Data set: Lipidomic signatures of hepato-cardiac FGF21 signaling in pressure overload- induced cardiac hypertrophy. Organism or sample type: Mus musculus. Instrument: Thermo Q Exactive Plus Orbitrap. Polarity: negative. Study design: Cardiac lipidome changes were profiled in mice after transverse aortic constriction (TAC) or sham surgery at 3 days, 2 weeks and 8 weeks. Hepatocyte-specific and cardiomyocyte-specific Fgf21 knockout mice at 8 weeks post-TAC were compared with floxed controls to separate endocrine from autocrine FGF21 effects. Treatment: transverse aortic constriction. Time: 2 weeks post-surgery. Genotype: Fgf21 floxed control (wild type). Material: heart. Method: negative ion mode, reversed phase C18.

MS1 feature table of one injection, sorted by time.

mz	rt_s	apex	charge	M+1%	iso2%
627.0283	568	9.3e4	-	-	-
804.5549	569	1.8e5	-	-	-
767.5462	569	1.5e5	-	-	-
339.2000	569	9.8e4	-	-	-
187.9406	569	6.9e4	-	-	-
789.8157	570	3.1e5	-	-	-
786.5474	570	1.4e5	-	-	-
197.7627	571	1.8e5	-	-	-
792.2752	571	1.7e5	-	-	-
850.5608	571	1.4e5	-	-	-
772.5319	571	1.3e5	-	-	-
846.5507	571	2.1e5	-	-	-
327.2335	571	1.1e5	-	-	-
698.5141	572	1.9e5	-	-	-
284.9988	572	1.1e5	-	-	-
791.2770	572	2.2e5	-	-	-
889.4750	573	2.9e5	-	-	-
936.4319	573	2.0e5	-	-	-
838.5600	573	1.8e5	-	-	-
419.2572	573	1.8e5	-	-	-
623.0182	573	8.9e4	-	-	-
525.0192	573	6.8e4	-	-	-
751.5384	574	1.1e5	-	-	-
507.0287	574	9.1e4	-	-	-
152.9946	574	6.9e4	-	-	-
916.4819	575	3.4e5	1	68	-
875.4761	575	2.7e5	1	59	-
858.5279	575	2.3e5	1	43	-
201.8581	575	9.1e4	-	-	-
853.6443	575	6.7e4	-	-	-
848.4551	576	2.8e5	1	55	-
938.4715	576	2.5e5	-	-	-
746.7132	576	1.1e5	-	-	-
258.9008	576	1.1e5	-	-	-
553.0508	576	6.9e4	-	-	-
245.0041	577	9.0e4	-	-	-
307.0022	577	8.5e4	-	-	-
193.0861	577	7.8e4	-	-	-
625.5168	577	7.4e4	-	-	-
643.0409	577	7.1e4	-	-	-
